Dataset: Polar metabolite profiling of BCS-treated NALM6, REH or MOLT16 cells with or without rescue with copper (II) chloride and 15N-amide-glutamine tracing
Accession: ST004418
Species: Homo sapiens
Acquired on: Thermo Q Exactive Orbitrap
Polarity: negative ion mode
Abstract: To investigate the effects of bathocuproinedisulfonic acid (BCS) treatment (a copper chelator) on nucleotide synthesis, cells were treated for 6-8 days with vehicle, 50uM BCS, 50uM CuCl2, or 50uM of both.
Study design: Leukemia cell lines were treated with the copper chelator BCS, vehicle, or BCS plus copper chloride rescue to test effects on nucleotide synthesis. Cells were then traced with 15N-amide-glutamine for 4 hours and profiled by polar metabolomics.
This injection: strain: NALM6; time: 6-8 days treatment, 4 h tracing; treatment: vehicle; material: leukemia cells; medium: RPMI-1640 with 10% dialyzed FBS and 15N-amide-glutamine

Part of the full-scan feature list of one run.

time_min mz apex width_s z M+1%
11.03 91.022 3.4e5 11 - -
11.03 578.960 3.3e5 3 - -
11.03 157.125 3.2e5 21 - -
11.03 112.014 3.2e5 10 - -
11.03 165.021 3.1e5 18 - -
11.03 277.057 3.0e5 3 - -
11.03 273.026 2.8e5 3 - -
11.03 217.036 2.3e5 12 - -
11.03 114.021 2.1e5 14 - -
11.03 465.089 2.1e5 3 - -
11.03 115.042 2.0e5 12 - -
11.03 440.999 1.9e5 9 - -
11.03 435.078 1.9e5 3 - -
11.03 141.021 1.8e5 12 - -
11.03 206.032 1.8e5 14 - -
11.03 199.171 1.7e5 12 - -
11.03 135.016 1.6e5 7 - -
11.03 305.052 1.6e5 7 - -
11.03 205.000 1.5e5 8 - -
11.03 115.078 1.5e5 12 - -
11.03 125.026 1.5e5 4 - -
11.03 535.039 1.4e5 7 - -
11.03 185.113 1.4e5 12 - -
11.03 309.993 1.4e5 6 - -
11.05 128.037 2.0e6 16 - -
11.05 78.959 1.0e6 4 - -
11.05 164.058 9.3e5 9 - -
11.05 130.024 6.7e5 16 - -
11.05 135.073 5.4e5 9 - -
11.05 86.025 3.1e5 9 - -
11.05 131.037 2.7e5 10 - -
11.05 93.035 1.6e5 8 - -
11.05 152.037 1.4e5 20 - -
11.07 265.471 3.3e5 13 - -
11.08 165.042 2.5e6 6 - -
11.08 364.991 2.3e6 3 - -
11.08 228.997 2.2e6 3 - -
11.08 367.052 1.9e6 3 - -
11.08 602.988 1.7e6 3 - -
11.08 110.993 1.7e6 6 - -
11.08 122.993 1.5e6 6 - -
11.08 379.033 1.3e6 3 - -
11.08 381.049 1.1e6 3 - -
11.08 390.037 9.8e5 3 - -
11.08 409.044 7.6e5 3 - -
11.08 135.058 6.7e5 6 - -
11.08 119.037 6.6e5 6 - -
11.08 244.060 4.4e5 6 - -
11.08 416.041 3.7e5 8 - -
11.08 363.038 3.5e5 3 - -
11.08 113.026 3.5e5 16 - -
11.08 408.032 3.1e5 3 - -
11.08 426.042 3.0e5 4 - -
11.08 309.047 2.8e5 4 - -
11.08 332.063 2.5e5 7 - -
11.08 294.083 2.5e5 3 - -
11.08 341.073 2.3e5 3 - -
11.08 338.074 2.3e5 4 - -
11.08 320.063 2.2e5 4 - -
11.08 280.448 2.1e5 4 - -
11.08 282.021 1.8e5 6 - -
11.08 348.058 1.8e5 4 - -
11.08 279.451 1.7e5 7 - -
11.08 337.042 1.7e5 4 - -
11.08 318.047 1.7e5 4 - -
11.08 311.063 1.6e5 3 - -
11.08 366.068 1.4e5 4 - -
11.08 275.014 1.3e5 4 - -
11.10 428.016 1.6e6 11 1 14
11.10 282.519 6.3e5 8 2 27
11.10 438.983 6.2e5 10 - -
11.10 531.951 5.6e5 11 - -
11.10 534.971 4.4e5 11 - -
11.10 647.005 4.3e5 10 - -
11.10 457.997 4.2e5 10 - -
11.10 547.964 1.8e5 12 - -
11.10 279.950 1.6e5 4 - -
11.10 393.906 1.4e5 9 - -
11.10 427.023 1.4e5 7 - -
11.10 263.976 6.8e5 13 - -
11.13 137.036 2.0e6 10 - -
11.13 737.976 1.6e6 6 - -
11.13 735.981 1.3e6 6 - -
11.13 135.026 1.2e6 7 - -
11.13 212.076 9.5e5 20 - -
11.13 134.049 5.0e5 6 - -
11.13 136.042 4.5e5 12 - -
11.13 368.484 3.4e5 10 - -
11.13 422.795 2.3e5 10 1 27
11.13 561.904 2.2e5 10 - -
11.13 516.975 1.6e5 9 - -
11.13 260.860 1.5e5 10 - -
11.13 648.008 1.4e5 10 - -
11.15 565.049 1.7e6 10 - -
11.15 307.048 9.3e5 10 - -
11.15 279.053 7.5e5 34 - -
11.15 392.904 7.4e5 10 - -
11.15 423.053 6.9e5 20 1 29
11.15 423.047 4.5e5 6 - -
11.15 367.487 4.0e5 7 2 27
11.15 559.909 2.5e5 10 - -
11.15 518.968 2.4e5 7 - -
11.15 423.062 2.4e5 27 - -
11.15 135.022 2.3e5 9 - -
11.15 278.057 2.2e5 3 - -
11.15 244.962 2.1e5 3 - -
11.15 278.952 1.5e5 3 - -
11.17 289.116 3.1e5 10 - -
11.17 517.971 2.7e5 10 2 51
11.17 545.970 1.8e5 10 - -
11.18 115.005 2.2e6 6 - -
11.18 87.009 2.1e6 6 - -
11.18 88.988 1.8e6 6 - -
11.18 229.987 1.4e6 4 - -
11.18 99.009 1.3e6 9 - -
11.18 71.014 5.3e5 36 - -
11.18 364.991 4.5e5 4 - -
11.18 273.977 2.2e5 3 - -
11.18 274.000 1.9e5 3 - -
11.18 275.980 1.6e5 3 - -
11.20 390.037 3.2e5 3 - -
11.20 381.048 2.3e5 5 - -
11.20 392.037 1.7e5 3 - -
11.20 421.999 1.3e5 7 - -
11.25 403.992 5.8e5 10 - -
11.25 367.486 2.9e5 3 - -
11.25 303.036 2.6e5 10 - -
11.25 366.068 1.7e5 13 - -
11.27 351.038 1.3e6 36 - -
11.27 602.988 1.2e6 4 1 22
11.27 391.033 1.1e6 4 1 13
11.27 259.985 8.3e5 4 - -
11.27 364.992 6.5e5 4 - -
11.27 259.978 4.4e5 4 - -
11.27 570.999 2.6e5 6 - -
11.27 276.988 2.2e5 3 - -
11.27 426.937 1.8e5 4 - -
11.27 260.993 1.6e5 4 - -
11.28 137.036 2.1e6 15 - -
11.28 128.037 1.6e6 66 - -
11.28 87.009 1.3e6 4 - -
11.28 173.010 1.2e6 13 1 7
11.28 89.025 1.2e6 36 - -
11.28 80.965 9.0e5 114 - -
11.28 179.057 8.0e5 10 - -
11.28 735.981 6.7e5 10 1 36
11.28 100.041 5.8e5 46 - -
11.28 72.993 5.5e5 12 - -
11.28 182.011 5.4e5 129 - -
11.28 76.970 5.2e5 7 - -
11.28 134.049 5.0e5 9 - -
11.28 85.030 3.7e5 16 - -
11.28 112.990 3.7e5 9 - -
11.28 378.037 3.7e5 20 - -
11.28 130.024 3.4e5 16 - -
11.28 164.058 3.1e5 13 - -
11.28 136.042 3.0e5 18 - -
11.28 83.014 2.9e5 45 - -
11.28 452.994 2.6e5 24 - -
11.28 363.069 2.5e5 13 - -
11.28 319.044 2.5e5 3 - -
11.28 116.037 2.5e5 79 - -
11.28 86.025 2.4e5 73 - -
11.28 158.926 2.0e5 10 - -
11.28 380.037 1.9e5 13 - -
11.28 422.786 1.9e5 6 - -
11.28 105.759 1.9e5 16 - -
11.28 129.032 1.9e5 12 - -
11.28 104.036 1.9e5 10 - -
11.28 89.006 1.8e5 13 - -
11.28 182.965 1.8e5 22 - -
11.28 424.056 1.6e5 4 - -
11.28 177.031 1.6e5 10 - -
11.28 338.074 1.6e5 14 - -
11.28 417.042 1.4e5 7 - -
11.29 380.065 4.5e5 12 1 16
11.29 310.989 2.5e5 29 - -
11.29 423.254 2.3e5 9 - -
11.30 228.997 1.5e6 28 - -
11.30 138.021 1.1e6 16 - -
11.30 157.013 7.7e5 31 - -
11.30 459.002 5.3e5 28 - -
11.30 350.042 4.1e5 23 - -
11.30 155.002 3.9e5 19 - -
11.30 98.025 3.0e5 198 - -
11.30 176.021 2.8e5 9 - -
11.30 130.016 2.2e5 7 - -
11.30 73.030 2.0e5 24 - -
11.30 362.042 1.9e5 12 - -
11.30 190.037 1.8e5 13 - -
11.30 352.042 1.5e5 41 - -
11.30 151.995 1.5e5 22 - -
11.32 302.052 5.1e5 17 - -
11.32 96.970 1.6e6 24 - -
11.32 117.021 1.1e6 31 - -
11.32 423.000 4.3e5 24 - -
11.32 422.985 2.2e5 23 - -
11.32 402.996 1.9e5 15 - -
11.32 424.056 1.7e5 9 - -
11.32 135.043 1.4e5 9 - -
